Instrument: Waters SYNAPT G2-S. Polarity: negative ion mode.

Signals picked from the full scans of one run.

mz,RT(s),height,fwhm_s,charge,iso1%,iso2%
426.835,571,5.8e2,73,-,-,-
816.693,571,5.2e2,20,-,-,-
231.931,571,4.6e2,113,-,-,-
358.844,571,4.5e2,28,-,-,-
306.823,571,4.4e2,25,-,-,-
662.738,571,4.0e2,49,-,-,-
312.834,571,3.9e2,60,-,-,-
100.926,571,3.8e2,45,-,-,-
714.757,571,3.2e2,53,-,-,-
180.899,571,2.9e2,60,-,-,-
367.904,571,2.8e2,40,-,-,-
263.961,571,2.3e2,37,-,-,-
512.793,571,2.1e2,52,-,-,-
248.054,571,1.5e2,25,-,-,-
271.226,574,1.2e3,15,-,-,-
258.915,574,7.8e2,85,-,-,-
604.868,574,3.9e2,52,-,-,-
157.932,574,3.8e2,150,-,-,-
510.791,574,3.6e2,40,-,-,-
818.692,574,3.4e2,49,-,-,-
118.926,574,3.0e2,32,-,-,-
199.851,574,2.7e2,57,-,-,-
410.863,579,6.7e2,57,-,-,-
327.126,579,5.7e2,25,-,-,-
638.811,579,4.4e2,40,-,-,-
678.713,579,3.7e2,101,-,-,-
272.881,579,3.5e2,45,-,-,-
784.747,579,3.2e2,40,-,-,-
202.929,579,2.7e2,52,-,-,-
136.892,582,6.4e2,198,-,-,-
274.886,582,4.2e2,37,-,-,-
664.748,582,3.6e2,37,-,-,-
118.930,582,3.6e2,77,-,-,-
201.859,582,3.6e2,74,-,-,-
846.636,582,3.3e2,20,-,-,-
135.895,582,3.2e2,134,-,-,-
562.811,582,3.1e2,62,-,-,-
526.765,582,2.9e2,85,-,-,-
235.925,582,2.9e2,37,-,-,-
690.684,582,2.4e2,29,-,-,-
